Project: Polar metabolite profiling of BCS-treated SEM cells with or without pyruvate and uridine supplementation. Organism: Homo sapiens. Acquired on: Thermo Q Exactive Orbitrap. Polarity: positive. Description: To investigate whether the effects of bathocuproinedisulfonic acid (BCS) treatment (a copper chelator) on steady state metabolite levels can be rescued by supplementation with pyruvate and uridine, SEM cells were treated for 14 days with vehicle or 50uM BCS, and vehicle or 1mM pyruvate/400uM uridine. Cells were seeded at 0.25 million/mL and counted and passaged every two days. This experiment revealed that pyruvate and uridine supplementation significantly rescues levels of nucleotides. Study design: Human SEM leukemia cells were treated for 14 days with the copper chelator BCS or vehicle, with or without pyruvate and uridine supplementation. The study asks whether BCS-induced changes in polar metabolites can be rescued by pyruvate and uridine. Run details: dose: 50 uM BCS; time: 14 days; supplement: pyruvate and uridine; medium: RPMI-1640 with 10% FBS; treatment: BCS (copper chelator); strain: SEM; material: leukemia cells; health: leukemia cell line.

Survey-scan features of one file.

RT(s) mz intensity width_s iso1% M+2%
1083 465.884 3.6e5 22 - -
1083 929.252 2.6e5 19 - -
1083 408.867 2.1e5 22 - -
1083 955.676 2.0e5 19 - -
1083 171.099 2.0e5 22 - -
1083 549.868 1.9e5 25 - -
1083 606.792 1.6e5 22 - -
1083 199.180 1.3e5 128 - -
1083 128.933 1.2e5 16 - -
1084 250.948 2.5e5 28 - -
1084 413.858 2.0e5 28 - -
1084 142.966 1.4e5 25 - -
1086 528.852 2.5e5 25 - -
1086 484.894 1.2e5 21 - -
1086 104.008 1.2e5 6 - -
1086 308.884 8.4e4 13 - -
1087 610.178 1.0e5 68 - -
1089 331.207 1.3e5 24 - -
1089 101.059 1.0e5 116 - -
1089 117.091 8.3e4 113 - -
1089 206.943 7.4e4 15 - -
1089 252.049 7.3e4 44 - -
1089 462.145 7.3e4 113 - -
1090 113.107 3.3e5 137 - -
1090 149.059 2.1e5 123 - -
1090 378.877 8.8e4 10 - -
1090 73.065 7.1e4 122 - -
1090 219.173 6.8e4 10 - -
1092 420.316 3.6e5 868 - -
1092 180.963 2.0e5 27 - -
1092 146.980 1.7e5 83 - -
1092 120.055 1.1e5 118 - -
1092 327.076 1.0e5 7 - -
1092 167.106 9.2e4 113 - -
1092 138.091 5.2e4 34 - -
1093 202.180 8.5e4 112 - -
1093 123.080 5.8e4 51 - -
1095 150.026 1.3e5 118 - -
1095 286.927 1.2e5 10 - -
1095 75.100 9.9e4 113 - -
1095 249.184 8.8e4 121 - -
1095 112.112 8.3e4 21 - -
1095 226.936 8.1e4 13 - -
1095 328.010 7.0e4 109 - -
1095 758.212 5.1e4 107 - -
1095 810.765 4.7e4 6 - -
1096 674.739 1.6e5 9 - -
1096 165.087 8.5e4 23 - -
1096 128.938 6.6e4 9 - -
1096 124.039 6.5e4 107 - -
1096 101.071 5.8e4 76 - -
1096 136.075 4.9e4 59 - -
1098 140.971 2.3e5 18 - -
1098 90.091 1.2e5 115 - -
1098 608.774 1.2e5 11 - -
1098 630.779 1.2e5 11 - -
1098 670.799 1.0e5 8 - -
1098 252.996 9.0e4 15 - -
1098 736.742 8.8e4 9 - -
1098 780.703 6.1e4 8 - -
1098 174.204 5.9e4 106 - -
1098 250.987 5.3e4 104 - -
1098 142.122 4.8e4 104 - -
1098 714.732 4.5e4 8 - -
1099 462.818 4.8e5 12 - -
1099 334.872 4.5e5 11 - -
1099 502.811 3.1e5 9 - -
1099 568.780 2.9e5 11 - -
1099 418.854 2.8e5 11 - -
1099 440.836 2.1e5 11 - -
1099 524.819 1.7e5 9 - -
1099 330.875 1.5e5 15 - -
1099 546.802 1.4e5 11 - -
1099 652.762 1.3e5 11 - -
1099 608.801 1.2e5 11 - -
1099 436.838 1.1e5 9 - -
1099 564.835 1.1e5 9 - -
1099 586.818 1.0e5 11 - -
1099 714.760 9.8e4 12 - -
1099 542.856 8.2e4 14 - -
1099 692.777 8.2e4 9 - -
1099 648.816 7.7e4 9 - -
1099 160.180 6.8e4 82 - -
1099 398.844 5.8e4 11 - -
1099 253.179 5.7e4 107 - -
1099 296.130 5.5e4 106 - -
1099 421.320 5.0e4 109 - -
1099 611.178 4.5e4 104 - -
1099 277.200 4.3e4 65 - -
1099 71.085 3.9e4 103 - -
1101 224.912 3.2e5 12 - -
1101 312.891 2.0e5 12 - -
1101 268.901 1.5e5 11 - -
1101 480.854 1.4e5 9 - -
1101 502.837 1.4e5 11 - -
1101 396.872 8.5e4 11 - -
1101 798.741 7.4e4 6 - -
1101 239.127 7.3e4 103 - -
1101 537.165 5.4e4 104 - -
1101 752.713 4.5e4 6 - -
1101 202.143 4.1e4 103 - -
1102 478.792 2.7e5 8 - -
1102 518.785 1.6e5 8 - -
1102 584.755 1.5e5 8 - -
1102 228.909 1.1e5 11 - -
1102 186.918 1.1e5 12 - -
1102 144.922 1.1e5 9 - -
1102 144.933 1.0e5 9 - -
1102 153.091 7.8e4 106 - -
1102 690.715 7.5e4 8 - -
1102 157.133 7.1e4 110 - -
1102 624.770 6.8e4 8 - -
1102 496.829 6.5e4 11 - -
1102 686.768 5.7e4 6 - -
1102 624.745 5.6e4 6 - -
1102 646.754 5.5e4 6 - -
1102 668.737 5.5e4 8 - -
1102 228.231 5.4e4 109 - -
1102 144.920 5.2e4 11 - -
1102 261.242 4.5e4 103 - -
1102 116.070 4.2e4 109 - -
1102 759.212 4.0e4 60 - -
1104 372.827 5.2e5 9 - -
1104 412.820 3.5e5 9 - -
1104 350.846 2.0e5 11 - -
1104 434.828 1.4e5 9 - -
1104 308.855 1.4e5 9 - -
1104 456.810 1.3e5 8 - -
1104 374.825 7.6e4 8 - -
1104 540.794 7.4e4 6 - -
1104 562.773 7.0e4 8 - -
1104 558.827 6.3e4 8 - -
1104 412.845 6.1e4 6 - -
1104 518.810 5.9e4 8 - -
1104 602.791 5.7e4 8 - -
1104 414.818 5.3e4 6 - -
1104 158.117 4.3e4 104 - -
1104 346.848 3.9e4 6 - -
1105 428.793 2.3e5 9 - -
1105 251.185 2.2e5 119 17 -
1105 494.766 2.1e5 9 - -
1105 600.730 1.0e5 8 - -
1105 115.123 1.0e5 115 - -
1105 218.110 9.5e4 113 - -
1105 534.760 8.7e4 6 - -
1105 328.864 7.8e4 12 - -
1105 616.700 7.3e4 6 - -
1105 678.698 5.1e4 6 - -
1105 196.937 4.5e4 12 - -
1105 618.762 3.9e4 6 - -
1105 182.165 3.9e4 100 - -
1105 700.683 3.7e4 6 - -
1105 284.875 3.7e4 9 - -
1105 144.935 3.6e4 9 - -
1107 388.802 3.1e5 9 - -
1107 510.740 1.6e5 8 - -
1107 366.819 1.6e5 11 - -
1107 202.892 1.4e5 14 - -
1107 80.953 1.3e5 15 - -
1107 324.828 1.3e5 12 - -
1107 450.802 8.5e4 9 - -
1107 240.886 7.5e4 11 - -
1107 160.894 7.3e4 15 - -
1107 390.799 7.1e4 11 - -
1107 244.883 6.8e4 12 - -
1107 472.784 6.5e4 9 - -
1107 512.803 6.5e4 8 - -
1107 363.170 6.4e4 107 - -
1107 550.734 5.9e4 8 - -
1107 594.722 5.9e4 6 - -
1107 632.675 5.3e4 11 - -
1107 430.791 5.1e4 8 - -
1107 534.784 4.7e4 6 - -
1107 428.819 4.7e4 11 - -
1107 596.784 4.2e4 6 - -
1107 128.070 4.0e4 103 - -
1108 444.768 1.4e5 11 - -
1108 406.773 6.2e4 9 - -
1108 160.908 5.4e4 12 - -
1108 156.945 4.8e4 19 - -
1108 446.766 4.5e4 9 - -
1108 590.776 4.5e4 19 - -
1108 574.801 4.2e4 8 - -
1108 650.711 4.2e4 8 - -
1108 566.704 3.9e4 8 - -
1108 612.754 3.9e4 6 - -
1108 550.760 3.8e4 11 - -
1110 404.775 2.2e5 12 - -
1110 382.794 1.8e5 19 - -
1110 526.715 1.1e5 11 - -
1110 460.742 9.7e4 26 - -
1110 344.838 8.4e4 11 - -
1110 466.776 7.9e4 12 - -
1110 488.758 7.2e4 11 - -
1110 528.777 6.7e4 12 - -
1110 444.793 5.7e4 20 - -
1110 164.897 5.6e4 17 - -
1110 566.730 5.1e4 12 - -
1110 528.712 4.4e4 9 - -
1110 688.665 4.3e4 9 - -
